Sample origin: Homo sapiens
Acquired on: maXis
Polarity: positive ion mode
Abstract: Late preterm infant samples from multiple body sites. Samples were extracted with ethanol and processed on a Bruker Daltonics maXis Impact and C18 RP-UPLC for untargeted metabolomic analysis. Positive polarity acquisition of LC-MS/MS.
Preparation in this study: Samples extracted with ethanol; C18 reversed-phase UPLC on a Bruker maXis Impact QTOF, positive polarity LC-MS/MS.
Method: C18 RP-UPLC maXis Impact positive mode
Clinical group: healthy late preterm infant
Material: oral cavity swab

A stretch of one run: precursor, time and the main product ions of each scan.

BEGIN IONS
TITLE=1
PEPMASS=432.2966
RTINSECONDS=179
87.0483 41
89.0633 792
90.0672 27
107.0752 43
131.0755 41
133.0914 999
134.0956 44
177.1191 344
178.1225 44
221.1451 49
231.0626 59
233.0877 30
249.0742 73
415.2673 171
END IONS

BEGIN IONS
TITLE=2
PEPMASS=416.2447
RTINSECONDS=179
81.0734 46
84.0842 44
89.0639 213
115.0434 58
123.1220 216
133.0914 144
145.0553 314
159.0719 110
202.1152 999
203.1199 93
216.1311 283
217.1337 48
228.1329 80
416.2444 157
END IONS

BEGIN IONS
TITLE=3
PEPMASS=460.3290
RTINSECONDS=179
89.0634 45
133.0927 56
149.0659 53
213.0537 120
229.0840 62
231.0628 457
232.0675 40
247.0947 103
249.0742 505
250.0770 52
251.0990 75
287.0920 390
305.1027 999
306.1090 114
END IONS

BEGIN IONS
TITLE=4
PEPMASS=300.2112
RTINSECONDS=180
81.0732 269
84.0848 145
99.0481 180
102.0955 999
115.0434 119
123.1217 557
145.0551 650
159.0721 194
193.1463 167
202.1157 979
213.0503 133
216.1317 260
231.0631 255
249.0730 215
END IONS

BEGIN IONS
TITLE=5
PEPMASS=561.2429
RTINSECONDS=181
213.0510 116
231.0629 444
232.0650 45
249.0748 986
250.0789 86
251.0819 25
267.0869 35
337.1186 307
338.1214 42
387.1479 999
388.1507 168
389.1585 49
405.1586 60
527.1779 35
END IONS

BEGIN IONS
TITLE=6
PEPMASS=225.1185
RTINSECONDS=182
91.0574 73
93.0720 62
95.0543 52
99.0476 83
105.0395 164
107.0921 60
121.0340 999
123.0833 87
131.0925 93
133.1063 105
147.0840 47
149.0657 103
165.0601 151
225.1177 100
END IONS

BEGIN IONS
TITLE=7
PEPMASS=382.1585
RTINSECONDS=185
106.0696 999
118.0700 244
127.0552 282
160.0495 853
173.0776 410
178.0936 714
187.0618 318
201.0738 609
213.0747 219
233.1018 360
247.0845 279
259.0834 328
285.1346 241
333.1036 406
END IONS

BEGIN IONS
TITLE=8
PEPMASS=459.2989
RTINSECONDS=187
87.0485 55
89.0645 999
90.0682 90
105.0383 81
107.0745 76
133.0911 953
149.0652 114
177.1202 270
217.0816 47
233.0866 99
246.1428 53
251.1354 53
253.1531 60
283.0398 50
END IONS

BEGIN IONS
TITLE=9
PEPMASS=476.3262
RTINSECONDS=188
89.0646 999
103.0419 227
123.1223 229
133.0919 996
177.1202 355
181.0594 205
203.0658 220
233.0897 710
260.1242 648
261.1222 224
265.1157 168
265.1531 472
267.1667 482
474.2502 188
END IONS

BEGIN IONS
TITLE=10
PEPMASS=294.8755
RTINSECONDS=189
81.0735 176
84.0853 156
95.0888 128
99.0492 197
102.0959 999
115.0460 129
123.1229 553
143.1028 140
145.0555 703
159.0731 256
197.0227 138
202.1154 817
215.0327 299
216.1317 511
END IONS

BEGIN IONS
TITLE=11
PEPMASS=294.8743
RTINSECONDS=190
81.0739 219
84.0847 310
95.0895 134
99.0493 274
102.0957 799
123.1218 733
126.0959 188
145.0564 773
159.0730 310
197.0193 233
202.1163 999
215.0311 340
216.1331 402
228.1337 137
END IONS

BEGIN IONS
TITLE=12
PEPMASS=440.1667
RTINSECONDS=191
106.0700 997
146.0661 390
160.0497 999
173.0782 474
187.0617 521
200.0458 285
201.0737 795
213.0747 265
219.0855 253
236.1019 678
259.0829 499
264.0976 323
305.1006 278
333.1050 639
END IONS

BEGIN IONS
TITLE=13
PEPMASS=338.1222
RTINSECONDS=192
95.0905 96
105.0384 999
150.9915 139
163.0847 96
179.0112 103
197.0183 130
215.0298 282
226.0198 180
233.0856 94
234.0967 93
244.0284 231
258.0086 126
272.0258 115
338.1231 424
END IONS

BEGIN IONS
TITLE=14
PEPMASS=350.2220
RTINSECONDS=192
81.0734 86
84.0853 87
99.0483 82
102.0952 102
115.0432 87
123.1217 277
143.1014 513
145.0555 480
153.0611 123
159.0720 222
202.1163 999
203.1179 101
216.1317 463
228.1355 93
END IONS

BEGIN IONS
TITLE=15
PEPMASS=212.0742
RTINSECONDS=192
77.0421 48
81.0723 30
93.0737 56
95.0527 136
97.0337 54
97.0662 74
105.0388 999
106.0411 79
125.0651 116
133.1080 22
148.0554 22
149.0658 587
150.0698 53
165.1358 28
END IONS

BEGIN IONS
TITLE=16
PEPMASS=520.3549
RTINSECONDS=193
87.0494 61
89.0639 688
133.0916 999
134.0960 79
177.1197 382
221.1482 49
265.1517 49
267.1678 44
337.1175 100
365.1205 40
503.3293 135
504.3277 62
517.2478 171
518.2532 85
END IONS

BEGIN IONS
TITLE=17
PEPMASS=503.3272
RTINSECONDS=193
89.0641 856
107.0755 58
133.0923 999
177.1192 272
233.0936 68
247.1002 65
251.1361 60
261.1215 208
265.1218 81
265.1541 225
267.1682 122
277.0860 86
291.1309 90
293.1505 49
END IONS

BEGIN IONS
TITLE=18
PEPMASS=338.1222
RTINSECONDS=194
105.0383 351
125.0613 160
136.0679 330
137.0678 170
149.0660 178
151.0796 159
182.0958 129
197.0153 152
204.1295 255
205.1390 128
215.0303 333
215.0675 126
271.0934 129
338.1240 999
END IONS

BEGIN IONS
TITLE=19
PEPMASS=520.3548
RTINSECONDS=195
89.0639 646
103.0435 206
133.0912 999
177.1197 409
219.1128 178
251.1358 170
265.1526 158
281.1495 208
293.1481 264
295.1634 268
307.1657 429
337.1173 395
503.3302 194
517.2568 175
END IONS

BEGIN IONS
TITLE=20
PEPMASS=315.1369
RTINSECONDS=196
95.0539 14
98.9801 23
105.0383 394
106.0404 28
116.9909 12
149.0664 999
150.0699 101
151.0461 20
151.0737 10
159.0878 12
167.0781 24
187.0858 12
249.1236 22
END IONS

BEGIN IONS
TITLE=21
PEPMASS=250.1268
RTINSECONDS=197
128.0672 434
129.0756 797
131.0910 387
141.0762 415
142.0833 341
144.0630 526
145.0714 310
157.0718 537
159.0878 999
170.0805 456
171.0875 353
187.0839 485
203.0797 596
204.0865 475
END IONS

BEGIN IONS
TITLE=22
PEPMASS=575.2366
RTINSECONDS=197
167.0758 33
233.0916 19
249.1240 186
250.1267 46
261.1217 93
265.1528 49
307.1637 21
337.1204 214
338.1233 48
365.1516 210
366.1572 39
495.1764 45
496.1837 22
575.2350 999
END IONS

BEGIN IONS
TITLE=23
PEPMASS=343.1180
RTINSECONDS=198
85.0332 38
97.0332 34
105.0387 500
106.0410 43
123.0500 28
130.1289 128
140.0533 112
153.0616 81
155.0773 45
163.0829 530
171.0726 37
181.0578 999
182.0621 78
341.2107 47
END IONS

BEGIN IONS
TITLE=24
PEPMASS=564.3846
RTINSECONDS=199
87.0488 46
89.0641 607
90.0680 46
133.0921 999
134.0959 77
177.1205 381
221.1480 71
265.1770 34
323.1558 35
337.1209 164
365.1504 39
547.3555 219
548.3637 67
564.3815 36
END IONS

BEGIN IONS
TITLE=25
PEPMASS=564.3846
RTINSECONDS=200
89.0639 662
133.0922 999
177.1204 415
249.1218 82
267.1697 213
287.1294 158
301.1102 91
307.1674 133
319.1171 261
321.1438 71
323.1630 102
337.1211 253
365.1535 145
547.3542 191
END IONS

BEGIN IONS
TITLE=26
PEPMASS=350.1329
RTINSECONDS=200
105.0385 50
114.0432 365
142.0403 64
160.0504 999
161.0531 78
181.0599 97
185.1251 74
191.0910 69
202.1159 35
207.0536 28
209.1275 25
215.0359 29
237.0349 28
333.1855 31
END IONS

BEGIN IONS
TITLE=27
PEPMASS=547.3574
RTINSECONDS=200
89.0644 106
133.0929 112
233.0894 125
263.0905 109
267.1690 404
287.1274 93
301.1092 192
305.1474 57
307.1631 209
319.1218 545
320.1249 99
337.1197 999
338.1229 233
545.2885 184
END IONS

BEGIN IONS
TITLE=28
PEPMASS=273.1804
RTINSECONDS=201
105.0404 62
121.1046 56
133.1068 51
149.0652 133
151.0749 45
156.0785 45
160.0837 83
189.0525 44
193.1331 78
197.0238 61
215.0308 50
229.0808 53
245.0812 81
273.1795 999
END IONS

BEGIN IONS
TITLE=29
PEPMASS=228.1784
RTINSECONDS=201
81.0753 232
93.0746 306
95.0913 334
97.0700 375
105.0394 315
105.0753 403
107.0911 293
109.0701 280
109.1068 999
123.0867 675
123.1225 225
133.1076 402
149.1398 281
151.1190 879
END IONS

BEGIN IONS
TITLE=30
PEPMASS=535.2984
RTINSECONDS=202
109.1066 272
133.1066 129
135.1228 419
151.1552 155
175.1562 227
181.0582 217
193.1680 593
209.1638 170
211.1790 886
223.1424 139
267.1689 999
291.1328 333
293.1475 333
337.1181 285
END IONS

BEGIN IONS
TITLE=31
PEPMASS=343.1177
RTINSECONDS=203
105.0385 999
106.0415 82
140.0530 70
149.0317 177
153.0633 33
163.0827 933
164.0871 121
171.0750 46
179.0105 33
181.0578 726
182.0620 72
215.0340 87
245.0605 33
299.1064 54
END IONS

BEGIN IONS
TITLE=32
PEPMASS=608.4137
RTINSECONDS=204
87.0484 28
89.0646 326
133.0923 449
134.0962 35
177.1205 180
221.1489 38
267.1693 999
268.1721 119
301.1453 29
365.1537 170
366.1561 29
591.3871 93
592.3884 36
608.4131 29
END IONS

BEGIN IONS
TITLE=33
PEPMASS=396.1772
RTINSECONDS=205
106.0705 969
141.0727 341
160.0507 966
173.0795 518
187.0629 342
192.1110 999
200.0472 302
201.0750 726
213.0757 297
247.1190 351
259.0842 556
261.1037 334
299.1536 338
333.1060 645
END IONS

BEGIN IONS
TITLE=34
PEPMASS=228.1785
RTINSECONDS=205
93.0739 279
95.0908 358
97.0697 299
105.0749 411
107.0913 498
109.0708 267
109.1065 773
121.1065 250
123.0862 795
123.1227 213
125.1018 323
133.1078 488
149.1396 205
151.1192 999
END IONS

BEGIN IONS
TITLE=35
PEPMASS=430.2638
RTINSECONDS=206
81.0747 32
84.0849 34
99.0492 54
102.0966 75
115.0448 138
123.1227 180
159.0729 300
160.0768 31
176.1003 28
216.1332 999
217.1369 110
218.1387 14
242.1503 50
430.2635 99
END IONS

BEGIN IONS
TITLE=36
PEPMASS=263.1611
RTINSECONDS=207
79.0587 107
81.0742 101
83.0900 249
97.1060 679
107.0907 246
123.0859 93
125.1024 999
126.1050 71
135.0872 103
153.0975 83
171.1096 250
189.1209 298
209.1631 72
227.1376 223
END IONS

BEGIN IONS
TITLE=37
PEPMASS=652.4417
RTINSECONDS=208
87.0489 24
89.0645 230
133.0924 454
134.0965 27
175.1041 26
177.1206 182
221.1487 49
265.1773 26
337.1210 999
338.1240 176
393.2064 32
635.4147 108
636.4191 28
652.4409 62
END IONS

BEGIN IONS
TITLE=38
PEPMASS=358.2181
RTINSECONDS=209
105.0387 556
151.0825 528
158.0817 91
163.0830 766
165.0978 129
174.0757 86
189.1002 477
206.1271 999
207.1311 152
216.1330 111
247.0961 115
296.1517 122
327.1713 130
358.2170 132
END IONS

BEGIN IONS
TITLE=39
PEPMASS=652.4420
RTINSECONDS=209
87.0484 12
89.0643 96
133.0921 155
177.1216 58
307.1668 81
308.1729 15
337.1210 999
337.1781 11
338.1248 187
339.1265 27
353.2118 15
365.1571 12
635.4119 28
652.4413 18
END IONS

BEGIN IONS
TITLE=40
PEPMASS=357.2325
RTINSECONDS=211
81.0740 159
84.0857 129
99.0491 237
102.0962 175
105.0390 451
115.0448 279
123.1229 352
143.1021 582
145.0570 340
156.1109 132
159.0738 535
163.0836 506
202.1173 980
216.1335 999
END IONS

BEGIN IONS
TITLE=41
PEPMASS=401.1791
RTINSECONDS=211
167.0786 88
211.1041 999
212.1067 105
217.0975 81
229.1026 133
245.0811 74
247.1143 99
249.1048 53
263.0916 66
315.1026 67
337.1725 65
355.1906 75
383.1818 128
399.2060 51
END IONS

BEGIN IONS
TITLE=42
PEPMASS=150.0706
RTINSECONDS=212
77.0432 238
78.0439 21
95.0540 314
96.0584 62
105.0407 999
106.0432 85
150.0718 22
END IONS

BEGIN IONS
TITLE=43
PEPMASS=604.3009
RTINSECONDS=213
181.0590 22
227.0704 63
245.0818 266
246.0857 26
263.0930 627
264.0966 62
265.0957 17
281.1039 49
415.1842 999
416.1877 207
417.1871 38
419.1767 15
433.1957 51
434.2005 12
END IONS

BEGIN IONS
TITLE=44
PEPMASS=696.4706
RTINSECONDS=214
89.0642 494
133.0925 999
177.1203 499
221.1471 125
337.1183 87
341.1422 101
381.2034 102
395.2212 199
493.2403 94
509.2353 147
511.2443 555
679.4501 270
680.4487 115
696.4746 180
END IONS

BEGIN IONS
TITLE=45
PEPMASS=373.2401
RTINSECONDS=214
95.0908 115
107.0916 150
109.1069 789
119.0914 151
123.0875 128
133.1078 263
135.1238 999
137.1031 389
149.1408 155
151.1188 179
151.1561 346
175.1574 567
193.1689 891
211.1800 896
END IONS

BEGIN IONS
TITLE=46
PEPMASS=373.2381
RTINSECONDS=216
89.0644 208
95.0907 161
109.1073 958
119.0918 176
123.0864 181
133.1073 242
135.1236 999
137.1031 354
149.1398 155
151.1195 236
151.1560 360
175.1572 559
193.1683 887
211.1802 734
END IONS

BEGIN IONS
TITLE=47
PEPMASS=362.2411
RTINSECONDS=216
73.0332 166
87.0483 102
89.0639 441
102.0720 148
105.0386 748
106.0424 74
107.0551 266
133.0921 229
159.0084 89
163.0842 999
164.0862 143
167.0761 62
177.1219 106
215.0305 67
END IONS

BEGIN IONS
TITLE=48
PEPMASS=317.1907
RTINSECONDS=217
105.0393 191
105.0750 20
107.0547 999
108.0582 68
121.0712 30
133.0715 236
134.0748 24
145.0720 73
147.0875 103
149.0674 550
150.0708 62
159.0885 20
161.1042 36
187.1208 91
END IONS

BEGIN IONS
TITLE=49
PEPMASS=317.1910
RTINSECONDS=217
105.0390 317
105.0763 24
107.0547 999
108.0578 68
121.0710 34
133.0713 230
134.0748 24
145.0722 78
147.0876 105
149.0674 856
150.0709 92
159.0866 20
161.1044 35
187.1207 68
END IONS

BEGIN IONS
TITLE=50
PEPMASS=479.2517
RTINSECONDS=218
107.0549 999
108.0580 96
131.0561 38
133.0718 266
145.0720 67
147.0879 149
149.0660 63
161.1040 66
173.0684 45
187.1209 272
188.1242 59
233.0894 29
267.1698 30
281.1678 145
END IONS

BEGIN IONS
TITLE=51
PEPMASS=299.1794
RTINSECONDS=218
107.0546 999
125.0660 81
131.0556 236
133.0726 149
135.0864 93
147.0863 115
149.0671 237
149.1035 124
161.1039 81
207.1472 98
209.1272 176
211.0878 98
237.1017 127
297.1813 99
END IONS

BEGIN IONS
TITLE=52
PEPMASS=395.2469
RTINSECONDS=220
73.0338 126
80.0588 127
89.0648 999
102.0753 133
105.0369 87
106.0698 79
124.0890 114
133.0932 721
149.0677 88
155.1032 53
177.1221 245
221.1523 64
393.2106 123
393.2401 115
END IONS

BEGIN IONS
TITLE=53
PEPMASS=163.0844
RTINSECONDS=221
77.0440 300
95.0542 296
98.9808 66
100.9958 58
105.0407 999
119.0081 172
145.0263 52
END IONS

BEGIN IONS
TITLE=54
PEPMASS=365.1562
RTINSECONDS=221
105.0387 707
107.0551 656
149.0676 444
163.0391 216
179.0105 233
197.0211 186
215.0351 567
230.0826 359
247.0799 305
265.0892 525
267.0693 437
285.0808 342
349.2153 280
365.1573 999
END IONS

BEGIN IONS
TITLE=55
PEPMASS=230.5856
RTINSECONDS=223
77.0437 69
95.0552 107
105.0402 999
106.0434 106
149.0688 587
150.0717 83
161.0014 109
163.0373 43
179.0126 217
181.0491 31
197.0242 395
198.0279 37
215.0356 651
216.0387 54
END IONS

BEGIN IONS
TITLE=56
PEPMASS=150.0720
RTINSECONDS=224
77.0439 246
78.0471 17
95.0550 307
96.0587 22
105.0412 999
106.0448 81
150.0719 16
END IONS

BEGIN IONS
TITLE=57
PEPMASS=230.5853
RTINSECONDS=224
77.0439 79
95.0553 118
105.0402 999
106.0435 107
149.0684 454
150.0721 77
161.0006 120
163.0381 63
179.0119 258
181.0491 31
197.0240 495
198.0277 42
215.0355 742
216.0388 61
END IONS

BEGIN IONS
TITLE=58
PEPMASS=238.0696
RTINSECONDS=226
77.0434 55
95.0548 100
105.0400 999
105.0758 51
106.0430 78
119.0890 50
133.1086 76
149.0677 241
150.9920 420
163.0837 77
164.9743 49
169.0028 135
194.9859 75
212.9960 141
END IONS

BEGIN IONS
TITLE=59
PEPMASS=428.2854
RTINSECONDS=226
73.0327 257
80.0582 188
87.0489 157
89.0648 999
102.0734 262
105.0394 294
124.0885 313
133.0932 691
149.0689 117
155.1070 100
177.1214 226
217.0919 116
229.0546 125
233.0903 349
END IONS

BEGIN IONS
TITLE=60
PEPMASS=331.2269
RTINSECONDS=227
95.0539 13
105.0398 286
106.0445 20
149.0678 999
150.0716 93
151.0741 14
163.0377 17
197.0235 30
215.0353 34
230.0857 30
267.0719 13
285.0809 32
329.2107 85
331.2265 929
END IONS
